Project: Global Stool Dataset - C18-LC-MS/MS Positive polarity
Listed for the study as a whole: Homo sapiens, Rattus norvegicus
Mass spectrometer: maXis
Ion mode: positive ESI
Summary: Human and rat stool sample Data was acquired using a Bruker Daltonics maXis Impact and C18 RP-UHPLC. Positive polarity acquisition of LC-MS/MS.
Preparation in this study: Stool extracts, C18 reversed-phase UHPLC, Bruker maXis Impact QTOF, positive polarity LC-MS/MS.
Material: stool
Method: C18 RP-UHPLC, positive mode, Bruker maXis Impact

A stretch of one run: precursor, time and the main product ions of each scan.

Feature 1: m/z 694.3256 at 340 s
Product m/z | rel. int.
:--- | :---
136.0732 | 7
148.1102 | 7
166.0870 | 11
180.1010 | 42
194.0257 | 23
209.1258 | 7
223.1416 | 7
269.1260 | 7
274.1408 | 13
303.1673 | 29
343.1646 | 7
386.2086 | 8
387.2163 | 100
388.2158 | 16
404.1614 | 8
511.2902 | 87
512.2913 | 26
591.3080 | 8

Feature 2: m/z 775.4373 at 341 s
Product m/z | rel. int.
:--- | :---
159.0923 | 4
177.1018 | 4
229.1529 | 4
343.1647 | 73
344.1689 | 20
345.1704 | 11
346.1772 | 6
360.1894 | 5
466.2303 | 15
467.2423 | 11
485.2756 | 10
502.3120 | 6
591.3173 | 100
592.3192 | 45
593.3221 | 9
772.3294 | 7
773.4083 | 5
775.4326 | 7

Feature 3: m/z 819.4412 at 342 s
Product m/z | rel. int.
:--- | :---
116.0706 | 7
130.0494 | 6
177.0549 | 7
211.1461 | 7
229.1270 | 10
274.1454 | 7
303.1696 | 7
343.1637 | 37
344.1675 | 13
463.2328 | 7
466.2330 | 8
467.2343 | 14
468.2505 | 6
518.3741 | 6
549.3483 | 8
591.3154 | 100
592.3214 | 45
593.3300 | 8

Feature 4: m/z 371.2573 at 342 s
Product m/z | rel. int.
:--- | :---
107.0850 | 34
129.0686 | 28
131.0834 | 44
133.0994 | 44
143.0841 | 38
145.1008 | 32
157.1005 | 100
159.1160 | 73
169.1004 | 33
171.1155 | 31
183.1155 | 44
185.1331 | 33
197.1318 | 76
199.1459 | 40
209.1326 | 31
211.1470 | 74
353.2469 | 36
371.2580 | 37

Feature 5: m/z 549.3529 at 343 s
Product m/z | rel. int.
:--- | :---
180.1028 | 10
264.1602 | 11
301.2155 | 8
343.1647 | 7
370.2736 | 10
404.2805 | 9
495.3199 | 8
511.3177 | 16
512.3181 | 8
513.3301 | 43
514.3315 | 18
529.3281 | 21
530.3270 | 10
531.3428 | 43
532.3407 | 18
546.3493 | 9
547.3387 | 28
549.3531 | 100

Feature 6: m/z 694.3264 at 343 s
Product m/z | rel. int.
:--- | :---
120.0801 | 4
124.0759 | 4
148.1131 | 4
180.1007 | 29
181.1033 | 4
194.0263 | 34
209.1293 | 4
261.1652 | 4
303.1694 | 20
304.1707 | 6
343.1660 | 5
387.2155 | 100
388.2186 | 24
389.2197 | 5
404.1621 | 5
511.2911 | 67
512.2943 | 16
513.2991 | 6

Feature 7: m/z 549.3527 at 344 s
Product m/z | rel. int.
:--- | :---
136.0746 | 11
264.1609 | 12
370.2724 | 13
388.2848 | 9
404.2776 | 8
406.2981 | 8
469.3053 | 9
493.3074 | 12
511.3160 | 17
512.3149 | 8
513.3332 | 34
514.3314 | 12
529.3266 | 25
530.3271 | 10
531.3421 | 50
532.3426 | 22
547.3359 | 35
549.3542 | 100

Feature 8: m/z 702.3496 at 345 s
Product m/z | rel. int.
:--- | :---
180.1024 | 35
277.1178 | 45
289.1573 | 7
303.1694 | 27
343.1658 | 8
402.2035 | 9
436.1816 | 7
437.1737 | 33
438.1701 | 13
454.1973 | 100
455.2027 | 34
505.2428 | 7
506.2480 | 7
578.2741 | 25
579.2733 | 13
700.2924 | 8
700.4001 | 8
702.3503 | 63

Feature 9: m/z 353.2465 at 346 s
Product m/z | rel. int.
:--- | :---
124.0754 | 41
143.0838 | 34
147.0466 | 23
147.1130 | 19
159.1142 | 25
166.0835 | 18
173.1281 | 25
180.1020 | 100
181.1049 | 27
183.1124 | 17
185.1285 | 18
189.0515 | 19
198.0912 | 19
214.0807 | 19
277.1167 | 23
289.1073 | 18
304.1751 | 18
353.2440 | 35

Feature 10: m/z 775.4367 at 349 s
Product m/z | rel. int.
:--- | :---
166.0835 | 4
180.1031 | 6
189.0865 | 4
217.0739 | 3
228.1639 | 3
255.1128 | 3
263.1421 | 3
271.0592 | 10
296.2292 | 4
343.1641 | 71
344.1667 | 18
466.2295 | 12
467.2413 | 12
468.2556 | 5
485.2735 | 4
591.3150 | 100
592.3201 | 28
593.3242 | 11

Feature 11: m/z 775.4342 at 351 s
Product m/z | rel. int.
:--- | :---
180.1027 | 6
185.1255 | 6
191.0817 | 9
230.1531 | 4
276.1006 | 12
277.0995 | 4
299.1335 | 5
343.1649 | 70
344.1645 | 21
345.1755 | 4
361.1891 | 5
466.2265 | 10
467.2422 | 9
468.2430 | 5
485.2720 | 10
591.3173 | 100
592.3209 | 47
593.3194 | 5

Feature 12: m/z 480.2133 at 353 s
Product m/z | rel. int.
:--- | :---
104.1068 | 26
124.9975 | 9
166.0854 | 19
180.1005 | 10
182.0956 | 10
184.0728 | 87
185.0744 | 13
211.1129 | 16
212.1071 | 13
224.0827 | 11
238.1214 | 100
239.1225 | 22
268.1326 | 100
269.1352 | 35
343.1652 | 16
359.1621 | 11
380.3308 | 10
443.2756 | 9

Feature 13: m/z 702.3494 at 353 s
Product m/z | rel. int.
:--- | :---
180.1013 | 5
271.0585 | 5
303.1661 | 4
343.1639 | 9
380.1573 | 16
381.1622 | 4
410.1680 | 4
436.1734 | 4
437.1684 | 3
452.1806 | 67
453.1879 | 40
454.1949 | 38
455.1977 | 15
577.2646 | 100
578.2670 | 34
579.2689 | 8
591.3190 | 7
702.3482 | 46

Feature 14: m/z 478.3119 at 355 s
Product m/z | rel. int.
:--- | :---
104.1071 | 31
184.0727 | 100
209.1310 | 24
227.1426 | 39
238.1218 | 71
253.1572 | 17
268.1318 | 52
317.2263 | 28
335.2357 | 96
336.2392 | 19
353.2468 | 37
380.3306 | 52
398.3410 | 17
424.2856 | 35
425.2890 | 16
442.2935 | 50
443.2955 | 19
460.3043 | 31

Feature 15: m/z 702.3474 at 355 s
Product m/z | rel. int.
:--- | :---
166.0875 | 5
277.1119 | 5
289.1142 | 5
343.1640 | 24
344.1623 | 5
351.2196 | 5
380.1601 | 10
410.1680 | 6
452.1791 | 42
453.1855 | 24
454.1938 | 35
455.1982 | 7
577.2640 | 100
578.2662 | 29
579.2744 | 8
591.3161 | 11
700.2842 | 5
702.3484 | 35

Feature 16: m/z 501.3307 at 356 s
Product m/z | rel. int.
:--- | :---
166.0853 | 5
180.0984 | 5
186.1135 | 4
343.1661 | 5
344.1643 | 4
371.2567 | 4
443.3211 | 4
447.2995 | 7
461.3383 | 3
465.3112 | 15
466.3072 | 6
467.3198 | 6
483.3194 | 100
484.3228 | 27
485.3326 | 22
486.2050 | 3
486.3347 | 5
501.3278 | 15

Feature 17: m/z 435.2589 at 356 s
Product m/z | rel. int.
:--- | :---
116.0698 | 9
146.1025 | 7
151.1224 | 27
152.1229 | 5
163.0761 | 6
164.0686 | 5
166.0863 | 12
179.1167 | 12
183.1157 | 5
207.1122 | 100
208.1132 | 16
229.1534 | 9
275.1357 | 5
292.1994 | 6
303.1697 | 6
311.1370 | 7
343.1635 | 8
347.2773 | 5

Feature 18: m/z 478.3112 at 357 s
Product m/z | rel. int.
:--- | :---
104.1057 | 35
172.0965 | 29
184.0724 | 100
199.1469 | 25
213.1612 | 23
227.1416 | 27
268.1324 | 41
317.2249 | 22
318.2288 | 21
319.2379 | 20
335.2368 | 56
337.2510 | 48
345.2157 | 22
353.2456 | 23
380.3280 | 35
424.2812 | 42
426.2964 | 49
442.2946 | 35

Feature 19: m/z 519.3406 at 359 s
Product m/z | rel. int.
:--- | :---
137.0698 | 4
151.0860 | 3
166.0845 | 3
169.0970 | 4
180.0994 | 5
247.1623 | 3
367.2400 | 3
447.2999 | 5
465.3089 | 22
466.3109 | 5
483.3187 | 75
484.3225 | 27
485.3238 | 5
501.3293 | 48
502.3349 | 17
503.3394 | 4
517.3205 | 3
519.3401 | 100

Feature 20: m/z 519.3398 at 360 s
Product m/z | rel. int.
:--- | :---
95.0856 | 6
147.1160 | 5
151.0830 | 6
166.0839 | 6
177.0564 | 6
180.1000 | 7
207.1188 | 5
388.2822 | 7
447.3004 | 6
465.3067 | 23
466.3083 | 10
483.3183 | 70
484.3201 | 24
485.3248 | 7
501.3287 | 62
502.3306 | 14
503.3348 | 6
519.3383 | 100

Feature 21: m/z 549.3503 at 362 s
Product m/z | rel. int.
:--- | :---
299.1967 | 5
301.2126 | 5
370.2701 | 5
406.2914 | 11
465.3032 | 9
483.3190 | 8
495.3181 | 45
496.3157 | 18
497.3093 | 7
501.3297 | 8
511.3142 | 6
513.3288 | 58
514.3286 | 21
531.3394 | 64
532.3398 | 29
533.3356 | 6
547.3372 | 11
549.3497 | 100

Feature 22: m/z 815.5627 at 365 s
Product m/z | rel. int.
:--- | :---
231.1711 | 7
245.1497 | 5
307.2384 | 7
325.2507 | 33
326.2536 | 11
335.2348 | 9
353.2455 | 46
354.2490 | 13
355.2604 | 24
356.2647 | 7
371.2562 | 85
372.2594 | 22
373.2704 | 15
389.2662 | 100
390.2696 | 27
391.2744 | 6
407.2770 | 69
408.2804 | 24

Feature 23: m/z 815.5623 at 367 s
Product m/z | rel. int.
:--- | :---
229.1567 | 2
325.2499 | 4
335.2354 | 12
336.2372 | 3
353.2458 | 44
354.2490 | 11
355.2597 | 9
371.2570 | 100
372.2598 | 26
373.2665 | 7
389.2679 | 99
390.2702 | 28
391.2726 | 4
407.2780 | 45
408.2803 | 15
409.2834 | 2

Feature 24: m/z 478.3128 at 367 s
Product m/z | rel. int.
:--- | :---
104.1066 | 19
109.1031 | 4
124.9985 | 7
184.0718 | 100
185.0750 | 6
197.1298 | 4
209.1294 | 6
227.1413 | 9
235.1451 | 4
253.1550 | 5
261.1649 | 4
317.2238 | 12
335.2339 | 14
336.2357 | 6
353.2418 | 5
354.2475 | 4
424.2835 | 5
462.2024 | 4

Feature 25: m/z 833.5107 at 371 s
Product m/z | rel. int.
:--- | :---
353.2435 | 12
354.2489 | 4
371.2551 | 17
372.2572 | 6
387.2490 | 2
389.2646 | 12
390.2679 | 4
407.2753 | 6
427.2426 | 100
428.2459 | 24
429.2574 | 34
430.2596 | 8
445.2522 | 4
447.2689 | 7

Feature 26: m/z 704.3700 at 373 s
Product m/z | rel. int.
:--- | :---
151.1111 | 6
163.1092 | 3
277.2137 | 11
295.2235 | 7
301.1505 | 7
343.1612 | 100
344.1645 | 33
345.1643 | 5
353.2404 | 10
371.2519 | 7
372.2596 | 4
389.2655 | 3
466.2300 | 12
467.2356 | 12
468.2382 | 6
591.3107 | 75
592.3153 | 33
593.3197 | 8

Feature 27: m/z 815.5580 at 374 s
Product m/z | rel. int.
:--- | :---
247.1662 | 5
261.1814 | 5
335.2328 | 10
351.2278 | 5
353.2437 | 36
354.2464 | 9
355.2591 | 32
356.2621 | 7
369.2387 | 5
371.2550 | 66
372.2579 | 17
373.2700 | 100
374.2735 | 21
387.2485 | 9
389.2647 | 61
390.2674 | 16
407.2756 | 25
408.2779 | 6

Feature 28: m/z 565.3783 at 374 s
Product m/z | rel. int.
:--- | :---
112.0728 | 33
175.1058 | 100
176.1067 | 17
227.1396 | 20
228.1452 | 13
269.2038 | 13
319.2396 | 36
337.2484 | 71
338.2547 | 33
343.1605 | 24
353.2462 | 13
495.3112 | 20
511.3483 | 41
512.2972 | 13
512.3483 | 17
529.3547 | 20
530.3064 | 14
563.3487 | 14

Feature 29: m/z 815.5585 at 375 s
Product m/z | rel. int.
:--- | :---
335.2347 | 15
351.2295 | 5
353.2437 | 56
354.2477 | 15
355.2584 | 27
356.2614 | 7
369.2393 | 6
371.2546 | 98
372.2579 | 31
373.2696 | 74
374.2729 | 19
387.2489 | 9
388.2502 | 6
389.2647 | 100
390.2678 | 27
391.2727 | 6
407.2744 | 38
408.2789 | 10

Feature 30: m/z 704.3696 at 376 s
Product m/z | rel. int.
:--- | :---
114.0650 | 3
277.2126 | 3
289.1124 | 3
295.2222 | 2
299.1301 | 2
301.1476 | 3
343.1614 | 100
344.1659 | 22
345.1680 | 3
353.2330 | 4
371.2530 | 3
375.1876 | 4
466.2284 | 10
467.2338 | 12
468.2426 | 5
591.3123 | 84
592.3155 | 39
593.3149 | 10

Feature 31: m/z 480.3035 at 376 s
Product m/z | rel. int.
:--- | :---
104.1064 | 21
124.9980 | 13
135.1138 | 4
157.0984 | 5
166.0832 | 7
169.0997 | 5
184.0719 | 100
185.0741 | 6
223.1418 | 4
225.1621 | 4
244.1417 | 4
277.1534 | 4
335.2330 | 19
343.1605 | 6
349.1952 | 4
353.2443 | 7
460.3732 | 5
480.3071 | 6

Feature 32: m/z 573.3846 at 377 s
Product m/z | rel. int.
:--- | :---
126.0905 | 4
166.0842 | 5
220.1303 | 2
245.1519 | 3
301.2142 | 4
353.2413 | 3
448.2777 | 2
466.2903 | 4
467.2927 | 4
502.3140 | 4
520.3377 | 13
521.3414 | 5
538.3513 | 5
539.3530 | 2
555.3745 | 6
556.3610 | 7
557.3600 | 4
573.3849 | 100

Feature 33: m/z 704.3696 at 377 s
Product m/z | rel. int.
:--- | :---
289.1180 | 6
295.2231 | 4
300.1571 | 4
303.1631 | 4
335.2260 | 4
343.1625 | 88
344.1639 | 19
345.1631 | 4
353.2350 | 5
355.2591 | 8
372.2597 | 4
373.2643 | 4
375.1870 | 7
466.2275 | 7
467.2350 | 10
591.3114 | 100
592.3136 | 39
593.3185 | 11

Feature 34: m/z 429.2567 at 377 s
Product m/z | rel. int.
:--- | :---
105.0695 | 35
107.0855 | 31
125.0951 | 40
145.1026 | 26
146.0259 | 50
147.1149 | 27
148.0740 | 26
159.1119 | 26
161.1330 | 44
199.1453 | 41
203.1369 | 25
209.1290 | 38
242.1170 | 64
255.1081 | 27
343.1578 | 33
371.2562 | 32
427.2508 | 39
429.2589 | 100

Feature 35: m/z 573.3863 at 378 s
Product m/z | rel. int.
:--- | :---
126.0910 | 6
166.0829 | 4
302.2176 | 3
355.2640 | 4
448.2759 | 4
466.2917 | 8
467.2924 | 4
484.3009 | 3
502.3202 | 5
520.3384 | 21
521.3389 | 9
537.3656 | 4
538.3501 | 10
539.3514 | 4
555.3754 | 12
556.3606 | 12
557.3650 | 5
573.3856 | 100

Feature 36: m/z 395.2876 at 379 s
Product m/z | rel. int.
:--- | :---
107.0838 | 39
143.0825 | 40
151.0753 | 46
161.0940 | 39
163.0725 | 100
166.0833 | 68
175.0741 | 43
175.1102 | 43
182.0475 | 49
187.1112 | 51
236.1382 | 55
245.1885 | 79
250.1131 | 67
255.1699 | 39
330.2412 | 52
359.2642 | 65
360.2544 | 52
377.2755 | 62

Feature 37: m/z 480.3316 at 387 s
Product m/z | rel. int.
:--- | :---
104.1061 | 39
125.0007 | 12
154.0846 | 14
159.1175 | 15
172.0956 | 14
184.0723 | 100
185.1309 | 14
199.1482 | 14
209.1324 | 21
211.1462 | 10
213.1638 | 20
227.1410 | 24
227.1776 | 19
319.2426 | 21
337.2514 | 44
338.2552 | 13
426.2990 | 57
427.2998 | 24

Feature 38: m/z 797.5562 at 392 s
Product m/z | rel. int.
:--- | :---
245.1541 | 14
271.1682 | 13
317.2262 | 9
335.2350 | 14
337.2532 | 9
341.2464 | 11
353.2467 | 78
354.2495 | 19
355.2635 | 100
356.2668 | 30
371.2576 | 36
372.2613 | 15
373.2733 | 32
374.2334 | 16
374.2791 | 10
389.2682 | 22
392.2455 | 31
393.2505 | 9

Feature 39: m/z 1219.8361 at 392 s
Product m/z | rel. int.
:--- | :---
245.1541 | 11
271.1702 | 24
335.2389 | 58
336.2414 | 15
353.2518 | 98
354.2532 | 77
355.2570 | 11
371.2618 | 89
372.2630 | 45
389.2741 | 100
390.2747 | 88
391.2760 | 13
407.2804 | 21
795.5446 | 24
796.5472 | 12
813.5559 | 51
814.5607 | 36
815.5614 | 19

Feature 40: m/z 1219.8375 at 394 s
Product m/z | rel. int.
:--- | :---
245.1545 | 11
271.1707 | 23
335.2392 | 55
336.2414 | 14
353.2521 | 98
354.2535 | 75
355.2565 | 10
371.2621 | 88
372.2636 | 43
389.2744 | 100
390.2751 | 90
391.2764 | 12
407.2812 | 30
795.5447 | 24
796.5479 | 12
813.5563 | 48
814.5607 | 36
815.5615 | 18

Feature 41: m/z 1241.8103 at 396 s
Product m/z | rel. int.
:--- | :---
353.2488 | 5
371.2585 | 3
389.2705 | 8
390.2737 | 3
407.2812 | 7
408.2834 | 4
424.3068 | 9
425.3112 | 4
429.2643 | 100
430.2665 | 26
431.2698 | 4
447.2734 | 6
629.3934 | 10
629.8933 | 8
630.3958 | 4
835.5377 | 16
836.5416 | 8
837.5436 | 3

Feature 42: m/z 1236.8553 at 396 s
Product m/z | rel. int.
:--- | :---
335.2393 | 9
353.2490 | 45
354.2523 | 13
371.2597 | 20
372.2615 | 8
389.2704 | 68
390.2732 | 19
407.2817 | 69
408.2845 | 21
424.3082 | 100
425.3110 | 24
429.2633 | 75
629.3929 | 33
629.8944 | 28
630.3940 | 9
813.5543 | 13
814.5588 | 8
835.5380 | 13

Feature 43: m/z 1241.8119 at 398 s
Product m/z | rel. int.
:--- | :---
353.2495 | 7
371.2597 | 4
389.2706 | 9
390.2741 | 4
407.2805 | 6
408.2850 | 3
424.3077 | 10
425.3110 | 6
427.2487 | 3
429.2644 | 100
430.2672 | 22
431.2685 | 5
447.2739 | 8
629.3926 | 8
629.8945 | 7
630.3947 | 4
835.5376 | 20
836.5413 | 10

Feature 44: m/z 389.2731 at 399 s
Product m/z | rel. int.
:--- | :---
143.0859 | 21
145.1022 | 24
157.1020 | 26
159.1177 | 18
197.1335 | 23
199.1493 | 18
209.1335 | 22
211.1491 | 18
225.1650 | 22
227.1443 | 28
243.1391 | 19
245.1555 | 25
271.1711 | 18
317.2283 | 28
335.2401 | 80
353.2510 | 100
354.2539 | 18
371.2612 | 23

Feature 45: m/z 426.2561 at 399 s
Product m/z | rel. int.
:--- | :---
175.1142 | 9
197.1346 | 12
211.1501 | 14
227.1440 | 12
235.1489 | 9
245.1553 | 17
253.1609 | 12
271.1706 | 19
297.1879 | 9
317.2290 | 20
335.2383 | 46
336.2419 | 19
353.2499 | 100
354.2533 | 34
355.2629 | 10
371.2611 | 33
372.2629 | 10
409.2052 | 11

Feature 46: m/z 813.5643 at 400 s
Product m/z | rel. int.
:--- | :---
243.1400 | 3
245.1568 | 9
253.1611 | 3
271.1728 | 14
307.2449 | 4
317.2307 | 5
335.2414 | 24
336.2445 | 6
353.2532 | 100
354.2556 | 25
355.2647 | 8
371.2630 | 47
372.2659 | 11
373.2745 | 4
389.2742 | 51
390.2769 | 11
407.2847 | 13
408.2870 | 3

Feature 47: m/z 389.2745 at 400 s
Product m/z | rel. int.
:--- | :---
133.1028 | 18
145.1027 | 24
157.1028 | 24
197.1339 | 22
199.1501 | 18
209.1347 | 24
225.1663 | 19
227.1453 | 27
235.1501 | 20
243.1400 | 19
245.1566 | 27
253.1615 | 17
271.1725 | 18
317.2302 | 28
335.2413 | 81
353.2520 | 100
354.2545 | 21
371.2624 | 27

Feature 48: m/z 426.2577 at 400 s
Product m/z | rel. int.
:--- | :---
197.1331 | 15
211.1496 | 11
213.1672 | 12
225.1666 | 10
227.1434 | 12
235.1492 | 15
243.1417 | 11
245.1556 | 17
253.1604 | 10
271.1713 | 22
297.1874 | 11
317.2295 | 14
335.2397 | 59
336.2419 | 12
353.2509 | 100
354.2539 | 22
371.2597 | 38
409.2103 | 12

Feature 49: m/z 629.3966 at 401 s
Product m/z | rel. int.
:--- | :---
271.1718 | 20
335.2403 | 30
353.2509 | 100
354.2536 | 20
371.2621 | 51
372.2646 | 19
399.2424 | 19
408.2469 | 29
408.7461 | 25
417.2532 | 26
417.7499 | 29
426.2551 | 56
426.7601 | 17
427.2183 | 20
445.2310 | 54
446.2311 | 22
463.2406 | 35
481.2530 | 40

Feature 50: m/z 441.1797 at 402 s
Product m/z | rel. int.
:--- | :---
117.0709 | 6
195.1187 | 3
196.1148 | 25
197.1193 | 5
224.1107 | 4
252.1426 | 100
253.1456 | 18
254.1457 | 2

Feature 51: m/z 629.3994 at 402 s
Product m/z | rel. int.
:--- | :---
335.2406 | 35
353.2539 | 100
354.2556 | 33
371.2640 | 50
372.2666 | 17
389.2734 | 17
399.2431 | 18
408.2491 | 25
408.7521 | 16
417.2549 | 16
417.7551 | 16
426.2583 | 38
426.7613 | 21
427.2222 | 26
445.2320 | 68
446.2357 | 23
463.2435 | 27
481.2547 | 35

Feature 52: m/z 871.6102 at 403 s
Product m/z | rel. int.
:--- | :---
251.1836 | 17
271.1749 | 15
335.2447 | 29
353.2541 | 100
354.2572 | 26
371.2647 | 50
372.2686 | 13
389.2765 | 71
390.2805 | 17
393.2868 | 68
394.2893 | 15
407.2899 | 15
411.2976 | 91
412.3017 | 31
429.3089 | 58
430.3107 | 16
447.3200 | 62
448.3220 | 20

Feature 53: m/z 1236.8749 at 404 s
Product m/z | rel. int.
:--- | :---
335.2436 | 9
353.2547 | 51
354.2578 | 12
371.2641 | 27
372.2690 | 8
389.2765 | 72
390.2800 | 20
407.2872 | 31
408.2905 | 8
424.3145 | 100
425.3175 | 24
429.2697 | 43
447.2801 | 8
629.4031 | 7
629.9069 | 6
813.5660 | 15
814.5703 | 8
835.5498 | 10

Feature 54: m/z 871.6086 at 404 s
Product m/z | rel. int.
:--- | :---
271.1748 | 16
311.2061 | 15
335.2408 | 31
353.2534 | 100
354.2567 | 21
371.2632 | 53
389.2747 | 63
393.2852 | 60
394.2882 | 19
411.2953 | 97
412.2994 | 23
429.3066 | 63
430.3099 | 12
433.3378 | 16
447.3180 | 49
448.3213 | 13
467.3180 | 15
468.3745 | 13

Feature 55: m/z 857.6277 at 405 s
Product m/z | rel. int.
:--- | :---
323.2414 | 19
341.2532 | 62
342.2562 | 17
353.2539 | 53
354.2549 | 22
359.2642 | 100
360.2669 | 22
371.2636 | 37
377.2741 | 24
379.3044 | 59
389.2757 | 36
397.3159 | 100
398.3192 | 37
415.3274 | 76
416.3313 | 26
433.3378 | 93
434.3421 | 22
451.3470 | 21

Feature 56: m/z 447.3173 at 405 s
Product m/z | rel. int.
:--- | :---
130.0511 | 46
145.1032 | 69
157.1033 | 52
169.1035 | 67
197.1353 | 52
211.1505 | 41
223.1508 | 46
225.1665 | 54
251.1837 | 37
269.1936 | 51
285.1890 | 60
311.2070 | 59
353.2541 | 50
393.2860 | 100
411.2950 | 95
427.2217 | 40
429.2659 | 46
445.2361 | 66

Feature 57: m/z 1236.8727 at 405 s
Product m/z | rel. int.
:--- | :---
335.2433 | 10
353.2532 | 52
354.2567 | 18
371.2643 | 35
372.2685 | 9
389.2751 | 89
390.2782 | 26
407.2855 | 33
408.2875 | 11
424.3130 | 100
425.3165 | 30
429.2688 | 50
447.2803 | 8
629.4015 | 5
629.9036 | 6
813.5648 | 12
814.5669 | 8
835.5449 | 9

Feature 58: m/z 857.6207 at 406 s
Product m/z | rel. int.
:--- | :---
323.2383 | 39
341.2502 | 73
342.2531 | 16
353.2490 | 33
354.2537 | 15
359.2604 | 100
360.2638 | 25
371.2592 | 21
377.2709 | 16
379.3009 | 29
380.3051 | 10
389.2716 | 25
397.3130 | 35
398.3170 | 13
415.3228 | 35
416.3259 | 14
433.3337 | 21
451.3431 | 15

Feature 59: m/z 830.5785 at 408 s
Product m/z | rel. int.
:--- | :---
271.1700 | 10
335.2355 | 18
353.2481 | 100
354.2511 | 21
371.2582 | 86
372.2620 | 28
386.2682 | 9
387.2691 | 9
389.2687 | 84
390.2721 | 29
391.2783 | 8
407.2794 | 52
408.2801 | 18
422.2892 | 15
424.3046 | 20
427.2468 | 12
429.2602 | 71
629.8884 | 9

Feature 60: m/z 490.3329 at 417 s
Product m/z | rel. int.
:--- | :---
100.0762 | 9
130.0450 | 9
157.1004 | 7
166.0872 | 10
169.0980 | 7
180.1029 | 8
188.1526 | 7
197.1409 | 9
209.1322 | 10
286.1468 | 7
295.2347 | 8
337.2499 | 9
343.1564 | 7
369.2040 | 8
487.3060 | 9
487.3536 | 8
488.3363 | 12
490.3300 | 100

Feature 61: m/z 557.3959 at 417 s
Product m/z | rel. int.
:--- | :---
126.0220 | 16
126.0904 | 14
145.1009 | 9
166.0893 | 10
201.1628 | 10
357.2780 | 10
379.2958 | 17
468.3092 | 18
481.0895 | 9
504.3129 | 38
505.3188 | 14
522.3585 | 29
523.3659 | 25
525.3348 | 11
539.3838 | 17
540.3723 | 16
541.3743 | 12
557.3948 | 100

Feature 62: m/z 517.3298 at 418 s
Product m/z | rel. int.
:--- | :---
145.1020 | 12
173.1340 | 11
180.1004 | 14
228.1469 | 10
245.1516 | 10
299.2054 | 16
301.2171 | 11
311.1982 | 10
463.2945 | 17
480.3072 | 26
481.3080 | 100
482.3078 | 23
483.3178 | 13
498.3175 | 10
499.3181 | 34
500.3226 | 10
506.2347 | 10
517.3275 | 53

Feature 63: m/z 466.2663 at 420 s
Product m/z | rel. int.
:--- | :---
105.0713 | 20
131.0844 | 21
133.1006 | 15
145.1034 | 23
146.1043 | 11
147.1142 | 14
159.1172 | 21
185.1358 | 12
225.1635 | 11
253.1972 | 11
335.2399 | 22
353.2491 | 20
354.2511 | 11
371.2602 | 100
372.2645 | 18
409.2739 | 13
411.2936 | 13
430.3013 | 11

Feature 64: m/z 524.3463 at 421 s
Product m/z | rel. int.
:--- | :---
118.0874 | 100
122.0282 | 100
145.0690 | 27
149.1325 | 28
201.1644 | 29
213.1629 | 28
253.1971 | 39
255.2127 | 38
349.2927 | 81
350.2931 | 35
367.3001 | 56
399.2756 | 39
429.2613 | 35
445.2322 | 51
470.3326 | 36
488.3252 | 53
506.3349 | 95
507.3357 | 29

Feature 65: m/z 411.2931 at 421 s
Product m/z | rel. int.
:--- | :---
113.0922 | 27
114.0662 | 25
118.0883 | 30
119.0864 | 25
121.1036 | 25
133.1039 | 27
143.0864 | 28
145.1021 | 100
157.1037 | 27
169.1034 | 31
178.1243 | 26
199.1503 | 26
212.1035 | 25
225.1634 | 27
229.1326 | 41
251.1850 | 29
257.1922 | 24
411.2926 | 52

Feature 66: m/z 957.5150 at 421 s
Product m/z | rel. int.
:--- | :---
129.0540 | 13
141.0187 | 37
145.0514 | 17
159.0301 | 27
163.0603 | 25
203.1815 | 12
207.1775 | 13
261.1871 | 17
419.3379 | 13
423.3658 | 48
424.3707 | 23
437.3436 | 37
438.3488 | 28
441.3763 | 68
442.3788 | 19
455.3557 | 100
456.3592 | 39
550.3394 | 14

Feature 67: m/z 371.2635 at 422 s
Product m/z | rel. int.
:--- | :---
119.0865 | 9
145.1022 | 21
157.1020 | 16
159.1181 | 20
171.1177 | 10
173.1331 | 10
185.1342 | 11
197.1341 | 15
199.1494 | 15
211.1493 | 14
225.1653 | 10
245.1553 | 11
259.1709 | 15
265.1971 | 10
335.2389 | 16
353.2502 | 48
354.2543 | 10
371.2618 | 100

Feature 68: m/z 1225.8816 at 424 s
Product m/z | rel. int.
:--- | :---
337.2556 | 5
355.2689 | 85
356.2705 | 45
357.2729 | 5
373.2805 | 100
373.9113 | 4
374.2817 | 75
375.2834 | 8
391.2879 | 21
392.2909 | 6
781.5678 | 5
782.5718 | 3
799.5797 | 18
800.5826 | 10
801.5861 | 3
817.5928 | 39
818.5963 | 31
819.5972 | 10

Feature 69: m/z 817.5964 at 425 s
Product m/z | rel. int.
:--- | :---
159.1179 | 5
213.1653 | 8
241.1965 | 4
245.1554 | 16
247.1705 | 5
259.1712 | 4
319.2441 | 10
337.2553 | 32
338.2585 | 6
355.2713 | 100
355.8882 | 14
356.2716 | 99
357.2724 | 19
373.2802 | 100
373.9118 | 5
374.2813 | 77
375.2827 | 11
391.2873 | 11

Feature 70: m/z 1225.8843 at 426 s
Product m/z | rel. int.
:--- | :---
337.2548 | 7
355.2691 | 85
356.2706 | 56
357.2721 | 6
373.2806 | 100
373.9122 | 5
374.2818 | 85
375.2829 | 12
391.2879 | 26
392.2911 | 6
781.5677 | 7
782.5709 | 4
799.5797 | 27
800.5816 | 12
801.5851 | 3
817.5919 | 48
818.5956 | 37
819.5970 | 12

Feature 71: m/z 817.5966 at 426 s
Product m/z | rel. int.
:--- | :---
159.1174 | 5
213.1651 | 8
245.1552 | 16
247.1703 | 5
259.1707 | 5
261.1859 | 5
319.2439 | 12
337.2552 | 31
338.2579 | 7
355.2710 | 100
355.8885 | 13
356.2712 | 98
357.2721 | 18
373.2798 | 100
373.9115 | 6
374.2810 | 81
375.2826 | 12
391.2867 | 11

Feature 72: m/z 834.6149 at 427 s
Product m/z | rel. int.
:--- | :---
337.2548 | 4
355.2661 | 100
356.2690 | 24
357.2719 | 3
373.2765 | 94
374.2797 | 20
375.2820 | 3
391.2867 | 8
392.2901 | 2
426.3243 | 32
427.3274 | 6
431.2798 | 14
817.5866 | 2

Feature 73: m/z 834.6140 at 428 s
Product m/z | rel. int.
:--- | :---
337.2546 | 3
355.2660 | 100
356.2690 | 23
357.2714 | 3
373.2765 | 87
374.2794 | 18
375.2820 | 2
391.2863 | 7
426.3237 | 27
427.3270 | 6
431.2791 | 11
817.5872 | 2

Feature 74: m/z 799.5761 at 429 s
Product m/z | rel. int.
:--- | :---
203.1823 | 9
227.1852 | 13
241.1597 | 8
245.1516 | 12
260.1719 | 7
301.1545 | 7
337.2554 | 9
355.2648 | 100
356.2686 | 37
357.2834 | 20
371.2601 | 12
373.2747 | 55
373.3212 | 9
374.2780 | 17
388.2610 | 8
389.2683 | 11
390.2745 | 14
391.2850 | 10
